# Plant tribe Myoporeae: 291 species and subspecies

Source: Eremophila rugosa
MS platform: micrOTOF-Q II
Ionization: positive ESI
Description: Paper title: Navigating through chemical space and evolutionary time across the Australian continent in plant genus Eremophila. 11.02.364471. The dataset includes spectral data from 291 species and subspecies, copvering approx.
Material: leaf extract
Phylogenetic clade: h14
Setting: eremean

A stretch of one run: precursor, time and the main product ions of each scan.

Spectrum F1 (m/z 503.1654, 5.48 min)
data = {85.0300: 77, 127.0325: 42, 133.0648: 41, 137.0598: 1000, 138.0618: 59, 161.0576: 298, 175.0752: 402, 177.0844: 42, 179.0706: 54, 187.0743: 217, 199.0747: 151, 217.0812: 47, 263.0975: 46, 279.0968: 238, 280.1043: 59, 291.1025: 180, 292.1091: 108, 293.1029: 41, 311.1250: 617, 311.2223: 77, 312.1306: 152, 323.1294: 183, 324.1413: 100}

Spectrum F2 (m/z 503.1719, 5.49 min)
data = {85.0311: 54, 97.0290: 55, 105.0665: 41, 133.0753: 41, 137.0600: 1000, 138.0621: 62, 161.0611: 359, 162.0653: 39, 175.0745: 339, 177.0530: 44, 183.1444: 44, 187.0768: 135, 199.0766: 69, 200.0737: 47, 217.0826: 46, 251.1070: 98, 279.1004: 267, 291.1084: 153, 307.0790: 41, 311.1302: 622, 312.1339: 98, 323.1256: 94, 324.1363: 105}

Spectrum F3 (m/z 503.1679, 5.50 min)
data = {99.0416: 42, 109.0983: 37, 125.0603: 40, 128.0426: 33, 137.0594: 1000, 138.0643: 83, 147.0340: 33, 148.0812: 53, 161.0589: 319, 163.0863: 43, 175.0741: 315, 179.0718: 49, 187.0748: 211, 188.0796: 41, 199.0790: 97, 251.1055: 99, 259.1102: 33, 279.1024: 180, 280.1024: 52, 291.0996: 195, 292.1045: 53, 295.1556: 55, 311.1281: 575, 312.1304: 125, 323.1261: 196, 324.1496: 73, 341.1281: 38, 354.1435: 35}

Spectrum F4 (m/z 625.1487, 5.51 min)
data = {85.0243: 60, 129.0675: 55, 163.0392: 69, 271.0641: 151, 272.0695: 106, 317.0630: 1000, 318.0615: 76, 325.0838: 57, 325.1261: 67, 445.3146: 59, 479.1187: 723, 480.1154: 134, 481.1204: 80}

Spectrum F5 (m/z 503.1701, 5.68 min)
data = {85.0292: 68, 87.0466: 33, 127.0389: 38, 137.0592: 1000, 138.0616: 107, 161.0586: 222, 175.0746: 361, 176.0791: 40, 187.0776: 102, 199.0717: 87, 251.1056: 120, 279.0996: 305, 280.1107: 52, 291.0997: 124, 292.1135: 58, 311.1271: 661, 312.1337: 142, 323.1252: 224, 324.1367: 35}

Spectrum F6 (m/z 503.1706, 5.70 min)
data = {85.0260: 76, 127.0405: 36, 133.0616: 35, 137.0607: 1000, 138.0611: 80, 149.0574: 30, 161.0599: 250, 175.0746: 398, 176.0820: 45, 187.0756: 163, 188.0814: 42, 199.0792: 125, 200.0813: 34, 251.1056: 100, 259.0733: 35, 263.1098: 46, 279.1013: 256, 280.1083: 60, 291.0994: 131, 292.1084: 64, 295.1306: 31, 311.1290: 638, 312.1333: 117, 313.1324: 39, 323.1265: 192, 324.1305: 39}

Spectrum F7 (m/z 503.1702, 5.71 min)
data = {85.0255: 75, 137.0598: 1000, 138.0631: 109, 161.0604: 178, 163.0703: 39, 175.0760: 302, 176.0794: 65, 187.0757: 125, 199.0736: 121, 251.1057: 85, 259.0943: 34, 263.1064: 30, 279.0995: 215, 291.1045: 151, 292.1041: 59, 311.1278: 466, 312.1251: 110, 312.1724: 35, 323.1260: 179, 324.1290: 42}

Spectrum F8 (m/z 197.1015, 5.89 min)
data = {65.0369: 59, 67.0538: 61, 77.0358: 152, 79.0536: 80, 81.0714: 149, 91.0528: 644, 92.0617: 66, 93.0705: 346, 95.0497: 94, 105.0714: 596, 107.0871: 569, 109.0685: 82, 109.1050: 61, 118.0789: 52, 119.0849: 177, 121.0616: 66, 123.1203: 69, 133.0671: 58, 133.1027: 1000, 134.1056: 166, 135.0785: 51, 135.1185: 200, 137.0588: 75, 146.0746: 79, 151.1120: 70, 159.0902: 51, 161.0959: 194, 179.1032: 241}

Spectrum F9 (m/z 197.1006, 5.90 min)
data = {65.0380: 69, 67.0537: 99, 69.0692: 73, 77.0413: 69, 79.0545: 173, 81.0680: 100, 91.0549: 569, 93.0699: 324, 95.0507: 135, 105.0699: 850, 106.0377: 63, 106.0720: 70, 107.0847: 1000, 109.0651: 96, 109.1010: 151, 113.0629: 77, 115.0562: 77, 117.0692: 117, 119.0567: 119, 119.0854: 152, 120.0903: 73, 123.1199: 99, 131.0954: 65, 133.1006: 838, 134.1029: 92, 135.1190: 199, 161.0972: 233, 179.1088: 257}

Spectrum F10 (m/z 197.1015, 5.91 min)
data = {67.0551: 71, 77.0369: 67, 79.0551: 206, 81.0702: 88, 83.0499: 52, 91.0542: 628, 92.0616: 64, 93.0700: 385, 95.0507: 105, 95.0850: 69, 105.0702: 675, 106.0734: 51, 107.0859: 919, 109.0654: 63, 109.1001: 149, 118.0806: 72, 119.0503: 77, 119.0846: 125, 121.0663: 54, 121.1098: 48, 123.1139: 57, 133.1013: 1000, 134.1077: 90, 135.1156: 175, 137.0938: 62, 146.0730: 60, 161.0948: 319, 179.1081: 268}

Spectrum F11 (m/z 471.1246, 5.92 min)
data = {71.0490: 354, 85.0281: 423, 129.0545: 293, 147.0687: 62, 163.0380: 1000, 164.0453: 93, 181.0428: 52, 325.0935: 126}

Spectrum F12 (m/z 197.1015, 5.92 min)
data = {67.0524: 90, 77.0398: 63, 79.0546: 128, 81.0704: 81, 91.0546: 403, 93.0693: 260, 95.0487: 142, 105.0703: 538, 106.0713: 70, 107.0852: 625, 108.0884: 54, 109.0988: 89, 118.0762: 77, 119.0868: 59, 121.0632: 79, 123.0826: 53, 131.0872: 89, 133.1012: 1000, 134.1016: 110, 135.0800: 72, 135.1223: 141, 136.0861: 51, 136.1183: 51, 137.0964: 82, 146.0725: 67, 151.1077: 54, 161.1018: 151, 179.1050: 296}

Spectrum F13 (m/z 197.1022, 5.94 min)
data = {67.0536: 129, 77.0366: 104, 79.0546: 145, 81.0680: 185, 91.0539: 538, 93.0694: 313, 95.0497: 85, 95.0855: 70, 105.0683: 673, 106.0760: 73, 107.0847: 653, 109.0631: 68, 109.1002: 81, 117.0706: 51, 118.0754: 59, 119.0459: 55, 119.0905: 174, 121.0651: 71, 123.0430: 113, 131.0893: 62, 133.1017: 1000, 134.1045: 118, 135.1139: 110, 146.0722: 76, 151.1092: 49, 161.0989: 221, 179.1060: 250, 180.1072: 49}

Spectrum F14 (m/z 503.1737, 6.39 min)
data = {85.0278: 281, 97.0285: 106, 127.0369: 130, 137.0598: 1000, 138.0607: 50, 161.0604: 177, 163.0743: 101, 175.0750: 532, 176.0946: 84, 187.0771: 86, 189.0871: 54, 199.0760: 180, 201.0966: 57, 251.1039: 68, 263.1041: 83, 279.1013: 292, 291.1016: 214, 291.1537: 51, 292.1121: 67, 295.1312: 69, 306.2281: 59, 308.1009: 48, 309.0774: 48, 311.1266: 443, 312.1303: 98, 323.1242: 368, 324.1301: 74, 324.2122: 60}

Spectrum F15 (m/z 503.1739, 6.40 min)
data = {69.0348: 39, 85.0282: 244, 97.0252: 51, 109.0297: 44, 109.0645: 47, 127.0389: 114, 137.0617: 1000, 138.0659: 77, 161.0602: 255, 162.0714: 91, 163.0726: 87, 175.0759: 633, 176.0789: 50, 176.1140: 47, 187.0760: 134, 188.1019: 43, 199.0711: 115, 251.1051: 73, 259.1092: 49, 263.1137: 48, 279.1039: 153, 291.1047: 188, 292.1044: 107, 292.1758: 46, 311.1290: 345, 312.1350: 81, 323.1260: 305, 324.1367: 98}

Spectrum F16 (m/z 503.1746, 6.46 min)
data = {85.0280: 148, 97.0336: 32, 122.0366: 41, 127.0361: 47, 137.0601: 1000, 138.0647: 58, 145.0521: 58, 161.0606: 108, 163.0757: 111, 175.0757: 501, 176.0810: 40, 186.0641: 31, 187.0798: 56, 199.0762: 133, 201.0889: 42, 251.1074: 55, 263.1058: 43, 279.1003: 183, 280.1069: 54, 291.0986: 228, 292.1016: 92, 295.1406: 67, 311.1267: 423, 311.2050: 40, 312.1229: 55, 323.1299: 302, 324.1370: 57, 325.1377: 47}

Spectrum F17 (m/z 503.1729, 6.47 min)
data = {85.0302: 117, 97.0283: 47, 127.0373: 54, 137.0604: 1000, 138.0615: 114, 145.0502: 95, 161.0590: 155, 163.0812: 98, 175.0751: 642, 176.0777: 94, 187.0739: 108, 199.0757: 189, 200.0785: 32, 251.1043: 84, 259.0683: 38, 263.1018: 54, 279.1008: 190, 280.1033: 47, 291.1024: 218, 292.0995: 68, 293.1372: 39, 295.1258: 38, 311.1270: 436, 312.1278: 69, 312.1828: 35, 323.1293: 305, 324.1397: 73, 325.1418: 72}

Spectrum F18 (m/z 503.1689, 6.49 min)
data = {69.0303: 51, 85.0284: 135, 97.0268: 47, 127.0393: 99, 137.0594: 1000, 138.0600: 62, 145.0527: 62, 161.0632: 134, 163.0769: 95, 175.0762: 461, 176.0790: 48, 187.0762: 89, 199.0762: 164, 251.1058: 62, 263.1090: 38, 279.1030: 157, 280.1001: 40, 291.1008: 132, 292.1157: 53, 295.1309: 46, 311.1264: 330, 312.1298: 85, 323.1290: 232, 324.1357: 53, 325.1449: 40}

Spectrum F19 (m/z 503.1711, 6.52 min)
data = {69.0313: 49, 85.0284: 207, 87.0447: 36, 127.0386: 60, 137.0595: 1000, 138.0619: 130, 145.0501: 52, 161.0601: 152, 163.0760: 118, 175.0762: 356, 176.0771: 62, 187.0750: 53, 199.0733: 85, 251.1035: 45, 263.1091: 31, 279.1041: 141, 280.0993: 41, 291.1042: 116, 292.1102: 92, 311.1274: 279, 312.1351: 50, 323.1274: 178, 324.1388: 43}

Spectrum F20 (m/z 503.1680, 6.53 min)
data = {81.0300: 31, 85.0283: 204, 87.0426: 39, 97.0270: 72, 109.0273: 44, 127.0376: 85, 137.0590: 1000, 138.0634: 50, 145.0485: 124, 161.0603: 189, 163.0760: 83, 175.0751: 501, 176.0751: 98, 177.0468: 36, 187.0780: 70, 199.0792: 98, 251.1109: 65, 279.1028: 135, 280.1054: 38, 291.1039: 172, 292.1013: 89, 311.1271: 320, 312.1282: 103, 323.1280: 288, 324.1292: 64}

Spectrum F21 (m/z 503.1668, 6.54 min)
data = {69.0330: 35, 81.0290: 38, 85.0282: 147, 97.0323: 39, 99.0482: 39, 127.0359: 78, 131.0497: 51, 137.0604: 1000, 138.0677: 72, 145.0475: 68, 161.0613: 167, 163.0742: 81, 175.0739: 724, 176.0810: 66, 187.0764: 136, 199.0712: 195, 201.0938: 37, 251.1037: 123, 279.1000: 201, 291.1008: 227, 292.1051: 102, 293.1192: 49, 295.1363: 64, 311.1287: 431, 312.1299: 100, 323.1302: 312, 324.1198: 76, 325.1387: 37}

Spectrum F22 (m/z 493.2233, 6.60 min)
data = {67.0627: 58, 109.0994: 51, 127.0369: 86, 146.0553: 114, 184.0888: 66, 205.0896: 128, 227.1925: 63, 231.1045: 102, 243.1031: 345, 244.1030: 119, 257.1175: 808, 258.1218: 219, 275.1342: 109, 295.1611: 91, 296.1625: 50, 313.1787: 1000, 314.1796: 249, 315.2250: 82, 331.1904: 154, 332.1891: 103, 419.1727: 50, 475.2549: 49}

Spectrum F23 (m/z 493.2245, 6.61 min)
data = {85.0262: 115, 97.0284: 57, 127.0423: 40, 137.0565: 39, 205.0844: 93, 223.0298: 39, 243.1001: 488, 244.0974: 61, 245.1190: 85, 257.1155: 940, 258.1249: 175, 275.1306: 128, 295.1681: 65, 313.1795: 1000, 314.1854: 359, 331.1867: 213}

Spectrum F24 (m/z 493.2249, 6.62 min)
data = {69.0333: 41, 73.0302: 34, 85.0260: 95, 97.0267: 63, 109.0218: 36, 123.0749: 34, 172.1151: 33, 177.0518: 80, 205.0862: 65, 231.0968: 53, 240.1033: 34, 243.1022: 319, 244.1005: 62, 257.1190: 928, 258.1190: 144, 259.1231: 48, 275.1274: 150, 295.1743: 117, 313.1796: 1000, 313.3092: 55, 314.1835: 245, 331.1938: 168, 333.1518: 44, 419.1760: 58}

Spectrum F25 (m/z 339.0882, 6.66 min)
data = {69.0396: 83, 95.0974: 65, 97.0286: 54, 145.0284: 444, 146.0315: 64, 149.0583: 46, 149.0870: 48, 177.0537: 1000, 178.0582: 143, 195.0826: 46, 207.0824: 49}

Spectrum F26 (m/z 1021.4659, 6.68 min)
data = {109.0991: 34, 211.0704: 34, 232.9883: 34, 257.1294: 43, 259.1330: 48, 275.1261: 227, 275.2013: 42, 313.1808: 394, 314.2020: 69, 315.1883: 36, 330.8674: 34, 331.1890: 1000, 332.1953: 315, 333.1960: 45, 437.1708: 34, 475.2270: 94, 476.2217: 37, 493.2442: 522, 494.2523: 139, 495.4001: 36, 511.2586: 55, 661.3799: 63, 824.3887: 38, 866.7336: 46}

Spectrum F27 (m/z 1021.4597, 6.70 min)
data = {257.1171: 117, 275.1321: 192, 276.1308: 57, 313.1805: 438, 314.1799: 49, 331.1910: 1000, 332.1944: 223, 333.1891: 48, 349.1947: 38, 411.2304: 31, 475.2311: 90, 476.2318: 38, 493.2409: 520, 494.2335: 126, 511.2597: 61, 661.4005: 62, 823.4032: 33}

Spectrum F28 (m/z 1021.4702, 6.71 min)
data = {243.0990: 45, 257.1124: 50, 275.1267: 272, 276.1231: 33, 313.1807: 378, 313.2870: 34, 314.1821: 117, 314.2926: 45, 325.0935: 33, 331.1914: 1000, 332.1923: 196, 349.3163: 32, 419.1643: 65, 437.1683: 50, 475.2327: 50, 476.2563: 32, 493.2486: 408, 494.2691: 112, 495.2543: 34, 511.2406: 39, 643.4389: 32}

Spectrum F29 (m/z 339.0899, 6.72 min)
data = {97.0279: 55, 117.0327: 41, 145.0265: 291, 146.0311: 101, 163.0763: 34, 177.0560: 1000, 178.0574: 204}

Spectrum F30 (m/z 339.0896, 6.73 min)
data = {81.0378: 34, 97.0296: 36, 99.0482: 34, 145.0282: 280, 146.0284: 32, 177.0550: 1000, 178.0606: 159, 195.0660: 47, 219.0819: 30}

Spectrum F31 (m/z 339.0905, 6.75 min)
data = {97.0299: 42, 117.0330: 61, 145.0284: 204, 177.0552: 1000, 178.0606: 106}

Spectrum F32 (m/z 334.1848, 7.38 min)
data = {88.0385: 55, 171.0830: 144, 173.0957: 67, 185.0887: 144, 188.0719: 72, 189.1739: 48, 199.1121: 117, 202.0865: 61, 213.1280: 266, 214.0826: 138, 215.1448: 116, 216.1013: 53, 218.1381: 51, 227.1400: 76, 228.0990: 64, 228.1532: 91, 242.1185: 197, 243.1195: 94, 253.1669: 61, 255.1368: 120, 255.1740: 250, 256.1613: 82, 257.1453: 57, 281.1521: 135, 298.1793: 1000, 299.1818: 268, 316.1874: 448, 317.1912: 86}

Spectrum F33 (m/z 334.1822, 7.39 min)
data = {88.0428: 54, 100.0739: 48, 151.0951: 50, 157.0625: 93, 171.0808: 143, 174.0880: 60, 185.0988: 237, 188.0715: 63, 199.1111: 170, 211.1130: 50, 213.1244: 299, 216.1178: 60, 227.1413: 122, 228.1057: 133, 229.1148: 61, 229.1528: 51, 230.1418: 54, 242.1217: 158, 243.1036: 53, 255.1755: 190, 266.2515: 46, 271.1205: 48, 280.1597: 50, 281.1551: 68, 298.1806: 1000, 299.1803: 190, 316.1931: 362, 317.1886: 198}

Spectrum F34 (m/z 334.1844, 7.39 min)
data = {88.0395: 117, 145.0648: 89, 157.0911: 60, 171.0803: 126, 185.0930: 212, 186.0986: 78, 188.0880: 111, 199.1111: 270, 199.1944: 72, 213.1266: 268, 214.0945: 71, 214.1274: 65, 217.0900: 59, 225.1105: 73, 227.1443: 76, 228.1390: 57, 241.1187: 66, 242.1193: 226, 243.0941: 84, 253.1626: 78, 255.1722: 299, 256.1658: 67, 281.1810: 84, 298.1802: 1000, 299.1838: 219, 300.1941: 67, 316.1946: 667, 317.1926: 147}

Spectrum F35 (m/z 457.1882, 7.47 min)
data = {69.0323: 77, 99.0419: 66, 121.0997: 58, 133.1017: 1000, 134.1031: 105, 135.0895: 92, 137.0959: 651, 145.0672: 63, 149.1360: 94, 151.0723: 51, 165.1631: 49, 173.1294: 121, 191.1417: 769, 192.1441: 88, 209.0913: 53, 209.1544: 102, 243.0981: 70, 261.1109: 117}

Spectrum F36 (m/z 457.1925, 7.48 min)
data = {85.0253: 84, 97.0242: 53, 109.0640: 81, 109.1075: 66, 127.0395: 84, 133.1017: 1000, 134.1059: 183, 137.0953: 649, 138.0973: 92, 149.1333: 138, 151.0728: 58, 173.1335: 137, 191.1408: 865, 192.1431: 127, 209.1527: 86, 261.1090: 135, 275.1107: 53, 335.1750: 53}

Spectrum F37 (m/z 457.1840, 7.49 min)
data = {69.0328: 50, 95.0465: 58, 107.0839: 67, 109.0652: 52, 121.1024: 48, 133.1012: 1000, 134.1059: 100, 135.0818: 71, 137.0973: 697, 138.0982: 97, 145.0499: 61, 149.1306: 153, 163.1446: 43, 169.1041: 52, 173.1319: 58, 191.1414: 656, 192.1463: 139, 209.1669: 81, 261.1133: 78, 279.2349: 44, 422.7105: 53}

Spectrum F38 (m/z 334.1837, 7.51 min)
data = {86.0564: 143, 109.0973: 59, 159.0856: 102, 171.0815: 80, 176.0405: 63, 185.1011: 151, 185.1481: 66, 188.0709: 156, 199.1106: 158, 200.0962: 69, 213.1265: 159, 214.0766: 114, 215.1451: 69, 228.0932: 69, 228.1522: 63, 242.1169: 151, 243.1733: 71, 255.1693: 208, 256.1378: 72, 256.1726: 63, 257.1227: 60, 281.1971: 59, 283.1600: 61, 287.1541: 73, 298.1788: 1000, 299.1781: 343, 316.1897: 290, 317.1938: 190}

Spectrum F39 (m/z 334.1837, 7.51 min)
data = {85.0581: 64, 167.0705: 97, 171.0791: 70, 173.0951: 69, 185.1002: 104, 187.0999: 78, 188.0709: 96, 199.1112: 199, 202.0889: 78, 213.1284: 239, 214.0791: 81, 214.1132: 71, 227.1385: 229, 228.1038: 132, 229.1068: 75, 239.1058: 77, 242.1149: 211, 243.1387: 104, 255.1288: 105, 255.1712: 255, 257.1233: 89, 259.1028: 81, 281.1458: 104, 281.1987: 66, 298.1804: 1000, 299.1793: 261, 316.1867: 328, 317.1891: 178}

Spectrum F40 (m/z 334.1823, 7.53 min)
data = {86.0605: 65, 167.0702: 62, 171.0817: 94, 185.0932: 99, 188.0737: 85, 188.1456: 70, 199.0985: 98, 201.1692: 54, 205.0825: 65, 213.1317: 199, 214.0874: 63, 214.1348: 47, 215.1495: 64, 216.1153: 49, 224.1011: 50, 225.1173: 47, 227.1453: 81, 228.0994: 94, 242.1283: 152, 243.1469: 72, 255.1732: 145, 269.1512: 50, 281.2383: 49, 298.1816: 1000, 299.1837: 196, 316.1885: 312}

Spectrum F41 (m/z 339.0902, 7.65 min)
data = {85.0268: 47, 97.0288: 77, 145.0289: 375, 177.0527: 1000, 178.0576: 106, 260.0848: 43}

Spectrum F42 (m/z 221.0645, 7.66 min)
data = {77.0370: 136, 79.0592: 57, 91.0532: 83, 92.0629: 44, 93.0687: 109, 95.0861: 48, 103.0536: 159, 105.0722: 120, 107.0498: 146, 116.0602: 73, 121.0283: 61, 121.0652: 108, 123.0418: 95, 129.0672: 77, 131.0855: 183, 133.0717: 57, 144.0606: 105, 144.1140: 47, 147.0406: 90, 148.0502: 77, 151.0401: 1000, 152.0422: 128, 159.0781: 193, 165.0192: 241, 165.0537: 552, 169.0734: 77, 185.0600: 68, 203.0732: 159}

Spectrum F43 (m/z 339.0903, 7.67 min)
data = {97.0255: 38, 117.0335: 97, 145.0298: 312, 146.0364: 34, 176.2074: 39, 177.0544: 1000, 178.0567: 203, 189.1961: 35, 195.0671: 32}

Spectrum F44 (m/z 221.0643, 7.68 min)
data = {67.0529: 47, 77.0404: 62, 83.0503: 32, 91.0543: 102, 93.0698: 31, 103.0529: 98, 105.0705: 36, 107.0496: 134, 121.0294: 32, 121.0643: 114, 123.0432: 76, 129.0689: 65, 131.0877: 76, 133.0672: 35, 141.0675: 34, 144.0586: 90, 147.0425: 99, 151.0395: 1000, 152.0422: 91, 159.0850: 50, 165.0184: 163, 165.0544: 415, 166.0250: 32, 166.0594: 52, 169.0753: 33, 177.0565: 35, 185.0609: 64, 203.0708: 71}

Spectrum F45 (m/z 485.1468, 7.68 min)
data = {71.0491: 348, 81.0425: 36, 85.0285: 384, 97.0300: 37, 109.0999: 40, 111.0384: 43, 127.0376: 40, 129.0515: 255, 136.0740: 35, 137.0625: 57, 145.0293: 83, 147.0605: 130, 149.0467: 37, 161.1247: 45, 164.1132: 40, 177.0553: 1000, 178.0558: 147, 179.0670: 36, 219.1728: 215, 220.1716: 36, 221.1067: 62, 237.1866: 41, 285.1376: 40, 287.0768: 34, 290.9922: 37, 339.1061: 193, 340.1027: 52}

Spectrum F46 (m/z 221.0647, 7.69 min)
data = {79.0549: 39, 91.0536: 102, 93.0711: 49, 103.0543: 45, 105.0684: 72, 107.0480: 126, 121.0293: 38, 121.0650: 136, 123.0459: 76, 129.0702: 43, 131.0870: 80, 133.0661: 41, 141.0726: 83, 144.0556: 91, 147.0491: 70, 147.0768: 50, 151.0387: 1000, 152.0440: 86, 157.0675: 35, 159.0811: 115, 165.0175: 225, 165.0526: 438, 166.0195: 38, 166.0598: 44, 169.0714: 43, 185.0587: 79, 203.0698: 74}

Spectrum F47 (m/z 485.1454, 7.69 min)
data = {71.0494: 239, 85.0286: 217, 109.0976: 36, 127.0348: 34, 129.0539: 169, 135.1122: 35, 137.0593: 34, 147.0646: 39, 149.0630: 31, 163.1134: 32, 177.0536: 1000, 177.1625: 38, 178.0570: 121, 179.0716: 34, 195.0689: 44, 219.1747: 138, 231.0649: 37, 339.1137: 158, 340.1126: 45}

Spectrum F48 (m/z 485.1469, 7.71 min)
data = {71.0478: 281, 85.0277: 456, 109.0956: 43, 127.0427: 38, 129.0542: 181, 135.1168: 35, 145.0287: 71, 147.0634: 86, 177.0548: 1000, 178.0580: 39, 178.1690: 39, 201.1683: 32, 219.1697: 192, 220.1740: 44, 268.1620: 44, 322.1918: 31, 339.1085: 132, 340.1399: 34}

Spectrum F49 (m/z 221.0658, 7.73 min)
data = {77.0360: 31, 79.0603: 34, 91.0541: 75, 93.0708: 77, 103.0522: 31, 105.0702: 40, 107.0494: 145, 121.0634: 123, 123.0442: 47, 129.0702: 37, 131.0835: 82, 141.0690: 46, 144.0549: 76, 147.0474: 59, 151.0386: 1000, 152.0420: 109, 159.0827: 56, 165.0171: 93, 165.0544: 396, 166.0578: 50, 185.0613: 52, 203.0729: 75}

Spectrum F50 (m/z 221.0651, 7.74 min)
data = {77.0406: 51, 79.0525: 50, 91.0543: 74, 93.0692: 83, 95.0567: 31, 103.0530: 57, 105.0699: 46, 107.0506: 144, 121.0669: 116, 123.0440: 85, 129.0698: 39, 131.0875: 67, 133.0686: 32, 141.0749: 45, 144.0569: 103, 147.0448: 131, 151.0395: 1000, 152.0430: 56, 157.0607: 47, 159.0817: 70, 165.0179: 204, 165.0529: 455, 166.0582: 56, 169.0740: 62, 177.0881: 30, 185.0554: 82, 203.0760: 112}

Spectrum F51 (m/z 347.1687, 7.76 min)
data = {71.0470: 99, 109.1009: 198, 127.1112: 102, 161.0640: 91, 171.0786: 71, 187.0391: 102, 189.0546: 780, 190.0590: 76, 203.0660: 112, 207.0635: 424, 208.0745: 114, 215.1001: 80, 221.0811: 116, 227.0761: 81, 229.0875: 103, 229.1206: 129, 231.1119: 82, 243.0993: 131, 245.1187: 81, 255.1007: 155, 259.1379: 92, 267.1789: 112, 269.1205: 122, 311.1715: 275, 312.1699: 85, 329.1731: 1000, 330.1758: 200, 331.1846: 83}
